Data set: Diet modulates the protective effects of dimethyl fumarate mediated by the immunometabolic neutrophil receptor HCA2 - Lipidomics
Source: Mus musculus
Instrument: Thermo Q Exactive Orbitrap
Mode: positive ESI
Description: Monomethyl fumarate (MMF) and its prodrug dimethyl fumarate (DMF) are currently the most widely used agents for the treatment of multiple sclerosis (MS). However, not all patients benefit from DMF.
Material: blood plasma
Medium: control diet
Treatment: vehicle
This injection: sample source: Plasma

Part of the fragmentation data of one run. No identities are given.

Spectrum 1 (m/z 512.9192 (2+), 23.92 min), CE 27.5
<mz_array>76.086 82.911 83.838 91.048 91.948 91.953 100.815 212.239 240.966 521.641 604.871 859.226</mz_array>
<intensity_array>507 610 537 530 669 1000 621 722 985 748 759 654</intensity_array>

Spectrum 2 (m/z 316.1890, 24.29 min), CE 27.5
<mz_array>91.952 137.843 256.265 260.128 303.257 316.189</mz_array>
<intensity_array>54 25 50 42 33 1000</intensity_array>

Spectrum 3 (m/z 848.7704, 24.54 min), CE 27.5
<mz_array>79.976 91.950 165.873 181.851 214.825 389.066 695.091</mz_array>
<intensity_array>335 1000 284 283 298 387 358</intensity_array>

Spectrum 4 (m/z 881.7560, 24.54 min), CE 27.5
<mz_array>91.950 131.107 180.825 184.234 222.953 264.895 881.746</mz_array>
<intensity_array>1000 315 321 295 332 328 649</intensity_array>

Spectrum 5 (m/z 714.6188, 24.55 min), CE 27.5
<mz_array>67.981 91.949 91.955 520.908 594.614 617.759 659.781</mz_array>
<intensity_array>430 1000 860 486 547 522 523</intensity_array>

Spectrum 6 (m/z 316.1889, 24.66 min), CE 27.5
<mz_array>91.953 256.265 260.127 316.189</mz_array>
<intensity_array>76 52 53 1000</intensity_array>

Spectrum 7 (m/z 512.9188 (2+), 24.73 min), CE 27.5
<mz_array>88.000 88.006 89.781 91.951 103.822 178.296 191.365 240.969 255.742 749.761</mz_array>
<intensity_array>320 313 327 1000 441 336 416 498 370 438</intensity_array>

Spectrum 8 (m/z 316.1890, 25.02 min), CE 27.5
<mz_array>101.890 186.077 260.126 316.189</mz_array>
<intensity_array>24 32 65 1000</intensity_array>

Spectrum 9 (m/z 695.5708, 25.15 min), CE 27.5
<mz_array>91.953 100.030 115.956 138.165 327.229 510.469 695.575</mz_array>
<intensity_array>1000 283 293 336 774 401 398</intensity_array>

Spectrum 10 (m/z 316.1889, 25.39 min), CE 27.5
<mz_array>52.944 91.952 244.144 246.288 256.263 260.126 316.189</mz_array>
<intensity_array>22 54 35 32 36 45 1000</intensity_array>

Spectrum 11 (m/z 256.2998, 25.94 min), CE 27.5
<mz_array>60.081 256.300</mz_array>
<intensity_array>14 1000</intensity_array>

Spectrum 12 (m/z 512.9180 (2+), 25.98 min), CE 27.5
<mz_array>91.949 91.954 105.983 143.103 144.108 161.071 191.490 194.358 218.943 308.323 395.230 536.901 606.849 619.757 1000.132</mz_array>
<intensity_array>876 1000 591 707 666 787 602 680 619 583 708 810 642 818 857</intensity_array>

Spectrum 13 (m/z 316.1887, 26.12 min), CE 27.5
<mz_array>91.951 149.907 244.143 260.125 292.926 316.189</mz_array>
<intensity_array>47 31 43 39 33 1000</intensity_array>

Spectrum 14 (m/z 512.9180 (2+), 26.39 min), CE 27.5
<mz_array>88.168 90.971 91.951 126.674 158.964 245.845 390.618 459.451 515.622 725.575 989.981</mz_array>
<intensity_array>442 442 1000 458 660 458 510 497 557 521 598</intensity_array>

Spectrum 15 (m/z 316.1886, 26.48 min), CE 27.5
<mz_array>51.919 64.981 115.837 115.844 124.855 178.925 200.844 254.098 256.264 260.126 316.189</mz_array>
<intensity_array>23 23 35 31 27 33 27 28 55 76 1000</intensity_array>

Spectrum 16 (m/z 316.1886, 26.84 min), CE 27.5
<mz_array>65.014 67.913 91.952 156.855 172.902 190.014 256.265 260.126 316.189</mz_array>
<intensity_array>26 29 67 39 28 33 43 66 1000</intensity_array>

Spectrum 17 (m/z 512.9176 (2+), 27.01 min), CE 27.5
<mz_array>84.264 91.953 123.749 126.920 128.816 191.239 241.982 260.762 263.628 267.633 288.001 358.256 419.705</mz_array>
<intensity_array>560 1000 562 579 561 578 525 592 583 548 658 682 604</intensity_array>

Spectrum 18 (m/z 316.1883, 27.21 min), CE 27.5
<mz_array>77.094 91.954 135.077 230.121 256.264 260.124 316.189</mz_array>
<intensity_array>26 46 28 30 30 35 1000</intensity_array>

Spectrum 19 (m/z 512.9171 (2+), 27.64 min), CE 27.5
<mz_array>71.165 84.321 91.952 99.303 102.911 113.603 125.741 127.036 145.938 165.227 170.219 247.435 273.974 288.245 368.264 433.661 470.041 579.557</mz_array>
<intensity_array>339 399 1000 455 388 441 444 455 381 388 390 426 435 490 486 514 483 456</intensity_array>

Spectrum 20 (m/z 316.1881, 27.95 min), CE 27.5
<mz_array>81.069 91.949 93.016 188.792 260.129 316.189</mz_array>
<intensity_array>28 30 26 32 43 1000</intensity_array>

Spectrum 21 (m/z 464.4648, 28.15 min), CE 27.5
<mz_array>56.030 91.948 91.953 168.137 186.805 235.912 324.876 464.466</mz_array>
<intensity_array>58 87 166 97 69 70 85 1000</intensity_array>

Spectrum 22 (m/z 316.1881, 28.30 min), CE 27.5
<mz_array>74.894 88.864 91.949 91.954 256.265 316.189</mz_array>
<intensity_array>31 27 32 39 49 1000</intensity_array>

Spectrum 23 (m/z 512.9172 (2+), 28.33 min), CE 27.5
<mz_array>86.408 91.953 97.450 119.070 132.130 196.467 269.211 427.729 451.099 579.544 632.822 1021.678</mz_array>
<intensity_array>477 1000 447 404 480 532 521 462 483 480 515 620</intensity_array>

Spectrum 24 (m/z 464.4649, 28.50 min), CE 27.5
<mz_array>91.950 91.954 448.405 464.467</mz_array>
<intensity_array>108 62 70 1000</intensity_array>

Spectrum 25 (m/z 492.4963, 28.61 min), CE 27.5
<mz_array>54.721 56.134 59.847 64.377 74.387 99.482 148.253 351.460 492.498</mz_array>
<intensity_array>66 56 63 71 64 64 67 71 1000</intensity_array>

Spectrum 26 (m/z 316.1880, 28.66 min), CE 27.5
<mz_array>71.041 91.950 164.103 202.261 236.195 256.265 260.126 269.283 316.189</mz_array>
<intensity_array>26 51 30 27 31 63 38 32 1000</intensity_array>

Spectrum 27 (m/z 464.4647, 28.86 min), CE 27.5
<mz_array>60.900 75.947 91.953 113.968 449.382 464.465</mz_array>
<intensity_array>52 47 116 58 71 1000</intensity_array>

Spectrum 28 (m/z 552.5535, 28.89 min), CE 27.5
<mz_array>82.088 91.950 99.925 238.094 281.732 492.497 526.903 530.255 552.553</mz_array>
<intensity_array>25 57 24 30 30 1000 26 30 38</intensity_array>

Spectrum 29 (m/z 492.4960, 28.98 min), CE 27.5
<mz_array>91.952 156.181 316.108 399.891 492.497</mz_array>
<intensity_array>250 109 97 96 1000</intensity_array>

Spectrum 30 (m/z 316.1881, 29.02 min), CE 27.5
<mz_array>51.954 91.949 91.954 96.892 172.008 260.127 279.744 316.189</mz_array>
<intensity_array>24 42 42 31 32 63 38 1000</intensity_array>

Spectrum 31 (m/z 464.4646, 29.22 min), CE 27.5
<mz_array>91.949 91.953 235.757 248.178 464.466</mz_array>
<intensity_array>81 84 55 61 1000</intensity_array>

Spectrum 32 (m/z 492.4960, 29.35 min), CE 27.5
<mz_array>91.953 212.804 375.750 492.497</mz_array>
<intensity_array>160 83 73 1000</intensity_array>

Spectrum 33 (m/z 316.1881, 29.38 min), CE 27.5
<mz_array>91.949 91.954 219.942 256.266 260.127 316.189</mz_array>
<intensity_array>56 66 32 89 52 1000</intensity_array>

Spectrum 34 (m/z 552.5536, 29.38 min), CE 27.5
<mz_array>91.951 106.944 140.089 492.497 492.569</mz_array>
<intensity_array>75 27 30 1000 43</intensity_array>

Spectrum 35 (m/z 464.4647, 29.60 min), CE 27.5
<mz_array>50.069 61.888 91.951 92.926 129.910 165.106 328.109 464.466</mz_array>
<intensity_array>43 55 144 65 61 60 84 1000</intensity_array>

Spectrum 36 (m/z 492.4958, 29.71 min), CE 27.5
<mz_array>59.958 91.949 91.954 159.862 188.817 289.170 492.498</mz_array>
<intensity_array>67 103 113 76 73 86 1000</intensity_array>

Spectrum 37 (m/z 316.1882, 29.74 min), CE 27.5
<mz_array>73.011 91.952 180.039 225.017 256.265 260.128 316.189</mz_array>
<intensity_array>28 43 29 32 77 37 1000</intensity_array>

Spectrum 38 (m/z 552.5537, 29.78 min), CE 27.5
<mz_array>54.948 64.955 91.948 91.953 97.967 318.757 359.710 492.498</mz_array>
<intensity_array>21 26 44 67 25 27 28 1000</intensity_array>

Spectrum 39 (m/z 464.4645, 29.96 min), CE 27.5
<mz_array>58.041 64.926 68.949 91.951 180.919 199.188 307.053 464.466</mz_array>
<intensity_array>35 35 47 90 42 50 48 1000</intensity_array>

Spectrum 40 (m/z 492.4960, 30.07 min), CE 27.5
<mz_array>91.952 129.864 220.122 492.498</mz_array>
<intensity_array>152 93 68 1000</intensity_array>

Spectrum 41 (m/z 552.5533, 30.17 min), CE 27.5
<mz_array>91.953 110.083 248.072 492.497</mz_array>
<intensity_array>72 27 27 1000</intensity_array>

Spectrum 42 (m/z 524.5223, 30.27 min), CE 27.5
<mz_array>56.964 91.950 91.955 100.977 105.972 177.003 261.017 464.466</mz_array>
<intensity_array>21 68 29 23 22 23 27 1000</intensity_array>

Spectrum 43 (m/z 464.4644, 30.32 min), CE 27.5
<mz_array>91.950 121.869 173.884 464.466</mz_array>
<intensity_array>106 56 65 1000</intensity_array>

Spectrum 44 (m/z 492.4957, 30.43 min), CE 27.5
<mz_array>91.950 91.955 168.937 305.011 492.498</mz_array>
<intensity_array>177 87 70 85 1000</intensity_array>

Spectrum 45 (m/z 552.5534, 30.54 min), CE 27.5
<mz_array>91.953 264.923 406.247 406.315 492.498 492.570</mz_array>
<intensity_array>55 25 24 22 1000 42</intensity_array>

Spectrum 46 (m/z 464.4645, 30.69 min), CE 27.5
<mz_array>86.871 91.951 170.210 200.025 464.466</mz_array>
<intensity_array>39 97 48 46 1000</intensity_array>

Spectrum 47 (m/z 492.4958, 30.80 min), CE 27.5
<mz_array>61.087 66.912 91.949 91.954 131.138 492.498</mz_array>
<intensity_array>47 55 104 93 55 1000</intensity_array>

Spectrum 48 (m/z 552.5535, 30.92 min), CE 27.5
<mz_array>52.069 55.909 91.954 92.053 419.230 492.498</mz_array>
<intensity_array>18 20 25 24 25 1000</intensity_array>

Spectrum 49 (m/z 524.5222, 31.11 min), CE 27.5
<mz_array>91.948 91.953 104.995 117.142 253.737 325.690 464.467</mz_array>
<intensity_array>24 63 22 23 21 25 1000</intensity_array>

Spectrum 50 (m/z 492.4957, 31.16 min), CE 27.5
<mz_array>91.041 91.950 97.108 243.247 243.840 492.497</mz_array>
<intensity_array>59 206 67 62 78 1000</intensity_array>

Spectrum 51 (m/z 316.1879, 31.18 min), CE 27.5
<mz_array>50.042 91.953 256.265 260.128 316.189</mz_array>
<intensity_array>24 37 49 59 1000</intensity_array>

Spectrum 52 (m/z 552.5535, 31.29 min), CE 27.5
<mz_array>91.048 194.767 344.836 474.346 492.497 509.332 541.520</mz_array>
<intensity_array>21 23 26 31 1000 31 24</intensity_array>

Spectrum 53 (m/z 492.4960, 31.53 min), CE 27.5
<mz_array>67.930 68.926 69.015 91.950 223.832 242.985 325.977 492.496</mz_array>
<intensity_array>63 57 53 113 66 67 68 1000</intensity_array>

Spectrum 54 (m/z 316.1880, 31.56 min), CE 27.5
<mz_array>85.011 91.954 98.991 198.160 202.028 256.266 259.115 291.012 316.189</mz_array>
<intensity_array>29 46 34 31 29 48 33 33 1000</intensity_array>

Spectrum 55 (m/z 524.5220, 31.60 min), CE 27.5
<mz_array>70.041 91.949 91.954 281.163 296.189 307.704 464.466 499.350</mz_array>
<intensity_array>20 26 32 20 22 22 1000 23</intensity_array>

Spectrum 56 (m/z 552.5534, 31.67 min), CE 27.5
<mz_array>76.903 91.952 341.154 342.004 372.168 388.190 492.497 492.569 528.340</mz_array>
<intensity_array>17 70 29 19 19 21 1000 39 22</intensity_array>

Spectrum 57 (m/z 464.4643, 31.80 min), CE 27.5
<mz_array>54.081 65.912 91.953 350.899 427.706 436.437 441.952 451.173 464.466</mz_array>
<intensity_array>38 41 109 51 62 51 50 49 1000</intensity_array>

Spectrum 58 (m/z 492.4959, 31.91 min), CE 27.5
<mz_array>91.952 233.784 318.053 414.006 492.499</mz_array>
<intensity_array>181 67 64 72 1000</intensity_array>

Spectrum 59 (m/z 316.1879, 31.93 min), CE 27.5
<mz_array>63.071 162.897 194.857 256.265 260.127 303.924 316.189</mz_array>
<intensity_array>31 34 36 51 56 38 1000</intensity_array>

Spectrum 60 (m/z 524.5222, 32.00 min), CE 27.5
<mz_array>91.949 93.938 120.979 240.243 247.273 302.956 357.404 404.745 405.839 464.466 464.522 522.979</mz_array>
<intensity_array>43 17 20 23 20 21 21 22 27 1000 16 21</intensity_array>

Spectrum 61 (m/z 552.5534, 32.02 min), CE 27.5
<mz_array>54.990 63.979 91.951 156.806 294.241 376.262 405.331 492.498 492.561</mz_array>
<intensity_array>20 20 52 22 27 21 29 1000 19</intensity_array>

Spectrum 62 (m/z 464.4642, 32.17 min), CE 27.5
<mz_array>67.896 91.950 125.094 163.889 257.863 275.963 464.466</mz_array>
<intensity_array>39 54 46 46 46 41 1000</intensity_array>

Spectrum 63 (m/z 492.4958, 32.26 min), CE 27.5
<mz_array>79.101 126.935 136.090 392.826 488.718 492.497</mz_array>
<intensity_array>44 52 47 66 54 1000</intensity_array>
